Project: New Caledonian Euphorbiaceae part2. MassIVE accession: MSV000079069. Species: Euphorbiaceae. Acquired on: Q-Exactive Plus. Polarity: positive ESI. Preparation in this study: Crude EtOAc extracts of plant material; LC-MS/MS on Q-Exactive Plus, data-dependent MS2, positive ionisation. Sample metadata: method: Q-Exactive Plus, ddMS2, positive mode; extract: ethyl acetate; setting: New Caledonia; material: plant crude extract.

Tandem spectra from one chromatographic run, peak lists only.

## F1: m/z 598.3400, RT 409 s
{"mz_array": [531.2798, 513.2689, 532.2818, 514.2706, 533.2900, 498.2421, 497.2367, 534.2975, 515.2682, 482.2135],
 "intensity_array": [100, 93, 80, 74, 72, 54, 52, 39, 34, 31]}

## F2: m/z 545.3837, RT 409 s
{"mz_array": [189.1637, 133.1012, 111.0808, 119.0857, 187.1482, 145.1012, 159.1168, 113.0965, 95.0860, 201.1640],
 "intensity_array": [100, 99, 87, 82, 75, 55, 52, 52, 50, 50]}

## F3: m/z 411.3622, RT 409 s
{"mz_array": [95.0860, 189.1638, 163.1481, 121.1014, 107.0859, 109.1015, 135.1169, 81.0704, 149.1325, 203.1796],
 "intensity_array": [100, 85, 77, 75, 71, 69, 68, 61, 57, 47]}

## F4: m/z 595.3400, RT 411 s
{"mz_array": [529.2827, 511.2720, 531.2981, 495.2406, 496.2465, 512.2753, 530.2863, 480.2167, 513.2842, 532.3027],
 "intensity_array": [100, 98, 47, 45, 27, 25, 25, 24, 13, 11]}

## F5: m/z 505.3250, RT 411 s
{"mz_array": [434.2879, 320.2195, 505.3253, 435.2917, 208.0942, 419.2504, 311.2940, 321.2219, 65.9354, 69.0705],
 "intensity_array": [100, 80, 69, 20, 14, 10, 9, 9, 4, 3]}

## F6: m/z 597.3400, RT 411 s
{"mz_array": [531.2791, 513.2681, 533.2951, 530.2863, 512.2742, 497.2387, 532.2910, 498.2421, 514.2701, 482.2134],
 "intensity_array": [100, 87, 47, 46, 41, 40, 35, 25, 24, 21]}

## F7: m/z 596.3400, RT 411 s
{"mz_array": [529.2824, 511.2717, 531.2880, 530.2863, 513.2687, 512.2749, 495.2403, 496.2453, 532.3011, 533.2944],
 "intensity_array": [100, 92, 91, 60, 59, 56, 45, 45, 31, 30]}

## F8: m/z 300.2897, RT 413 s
{"mz_array": [62.0608, 57.0706, 71.0862, 283.2622, 85.1017, 95.0861, 109.1013, 282.2786, 69.0705, 83.0862],
 "intensity_array": [100, 14, 11, 10, 8, 7, 5, 4, 4, 3]}

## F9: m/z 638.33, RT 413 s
{"mz_array": [308.1642, 309.1675, 326.1746, 266.1174, 327.1782, 176.0706, 312.1591, 188.0707, 216.1020, 202.0861],
 "intensity_array": [100, 37, 33, 12, 11, 11, 6, 5, 5, 4]}

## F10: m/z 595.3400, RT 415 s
{"mz_array": [529.2820, 511.2717, 531.2976, 495.2401, 480.2152, 530.2859, 496.2465, 512.2761, 532.3011, 83.0860],
 "intensity_array": [100, 87, 45, 43, 25, 24, 21, 16, 15, 9]}

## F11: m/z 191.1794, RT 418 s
{"mz_array": [191.1794, 121.1014, 95.0859, 135.1168, 107.0858, 109.1015, 69.0705, 93.0703, 149.1324, 83.0860],
 "intensity_array": [100, 67, 63, 57, 33, 32, 22, 18, 15, 13]}

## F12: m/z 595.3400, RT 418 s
{"mz_array": [467.2822, 465.2661, 294.0759, 531.2982, 449.2341, 451.2497, 511.2716, 450.2412, 262.0856, 468.2863],
 "intensity_array": [100, 64, 57, 40, 28, 27, 24, 23, 23, 21]}

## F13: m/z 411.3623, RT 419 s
{"mz_array": [163.1481, 95.0860, 149.1325, 107.0859, 189.1638, 121.1014, 109.1015, 203.1795, 177.1638, 81.0704],
 "intensity_array": [100, 87, 60, 57, 51, 51, 50, 48, 41, 38]}

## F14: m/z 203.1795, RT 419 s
{"mz_array": [203.1796, 133.1013, 147.1169, 119.0858, 95.0860, 161.1326, 109.1015, 105.0702, 107.0859, 121.1013],
 "intensity_array": [100, 62, 58, 37, 33, 29, 25, 22, 18, 13]}

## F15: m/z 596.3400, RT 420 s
{"mz_array": [467.2811, 294.0758, 468.2861, 469.2792, 465.2668, 451.2430, 449.2354, 262.0857, 450.2396, 466.2692],
 "intensity_array": [100, 56, 56, 50, 46, 42, 39, 38, 36, 30]}

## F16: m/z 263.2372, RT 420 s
{"mz_array": [81.0705, 95.0860, 67.0550, 109.1016, 123.1171, 93.0704, 263.2372, 69.0706, 121.1016, 83.0861],
 "intensity_array": [100, 89, 63, 54, 26, 24, 23, 23, 23, 20]}

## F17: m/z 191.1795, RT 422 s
{"mz_array": [191.1794, 121.1014, 95.0859, 135.1169, 107.0859, 109.1015, 69.0705, 93.0704, 149.1326, 83.0860],
 "intensity_array": [100, 77, 73, 70, 38, 37, 25, 23, 18, 17]}

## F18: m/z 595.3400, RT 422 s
{"mz_array": [467.2823, 449.2345, 294.0759, 465.2672, 262.0854, 451.2502, 450.2402, 468.2855, 280.0959, 261.0782],
 "intensity_array": [100, 67, 47, 33, 24, 23, 22, 22, 19, 15]}

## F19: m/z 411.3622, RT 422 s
{"mz_array": [95.0859, 163.1481, 107.0859, 121.1014, 149.1325, 109.1015, 81.0704, 189.1638, 135.1168, 203.1796],
 "intensity_array": [100, 85, 62, 55, 50, 49, 44, 41, 37, 32]}

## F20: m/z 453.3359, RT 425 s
{"mz_array": [81.0704, 107.0858, 95.0858, 133.1011, 121.1013, 175.1479, 109.1014, 187.1481, 201.1635, 295.2412],
 "intensity_array": [100, 92, 81, 80, 73, 71, 70, 67, 65, 64]}

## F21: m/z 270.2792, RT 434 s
{"mz_array": [158.1539, 71.0861, 57.0706, 270.2790, 159.1573, 72.0894, 63.9958, 58.0740, 63.9920, 69.0706],
 "intensity_array": [100, 94, 79, 77, 8, 4, 3, 3, 2, 2]}

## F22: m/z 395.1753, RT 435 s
{"mz_array": [98.0968, 311.1170, 182.1540, 312.1202, 95.0858, 99.1000, 57.0707, 395.1739, 69.0705, 81.0705],
 "intensity_array": [100, 51, 17, 7, 5, 5, 4, 3, 3, 3]}

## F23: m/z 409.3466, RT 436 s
{"mz_array": [95.0860, 99.0809, 109.1015, 121.1014, 147.1169, 107.0859, 135.1169, 81.0704, 187.1481, 133.1013],
 "intensity_array": [100, 76, 55, 50, 44, 42, 38, 36, 35, 34]}

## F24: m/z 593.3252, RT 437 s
{"mz_array": [527.2668, 509.2561, 529.2830, 493.2237, 478.2013, 528.2718, 494.2307, 510.2587, 511.2350, 530.2875],
 "intensity_array": [100, 75, 50, 29, 28, 22, 17, 17, 11, 11]}

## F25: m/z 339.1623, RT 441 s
{"mz_array": [191.0010, 176.9854, 187.0061, 172.9905, 205.0167, 171.0111, 159.0113, 201.0217, 227.0374, 169.0317],
 "intensity_array": [100, 52, 39, 30, 22, 21, 20, 19, 18, 18]}

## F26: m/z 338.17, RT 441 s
{"mz_array": [189.0057, 174.9902, 191.0011, 185.0108, 170.9952, 176.9856, 187.0059, 157.0160, 203.0215, 169.0160],
 "intensity_array": [100, 60, 59, 45, 34, 31, 27, 26, 25, 24]}

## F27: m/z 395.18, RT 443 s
{"mz_array": [98.0972, 311.1182, 69.0708, 182.1546, 57.0708, 83.0863, 95.0863, 312.1219, 81.0706, 99.1005],
 "intensity_array": [100, 53, 22, 16, 8, 7, 7, 7, 6, 5]}

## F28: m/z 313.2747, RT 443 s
{"mz_array": [57.0708, 71.0864, 85.1020, 95.0863, 57.0344, 81.0707, 83.0863, 109.1019, 69.0708, 67.0551],
 "intensity_array": [100, 76, 46, 36, 31, 23, 20, 19, 18, 13]}

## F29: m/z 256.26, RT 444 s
{"mz_array": [88.0767, 102.0923, 57.0709, 71.0866, 74.0611, 116.1078, 69.0709, 85.1022, 95.0867, 83.0865],
 "intensity_array": [100, 62, 59, 29, 24, 21, 15, 15, 14, 13]}

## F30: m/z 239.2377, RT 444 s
{"mz_array": [57.0708, 71.0864, 95.0863, 81.0707, 67.0551, 85.1020, 83.0863, 69.0707, 109.1018, 55.0551],
 "intensity_array": [100, 60, 59, 38, 31, 27, 25, 22, 20, 14]}
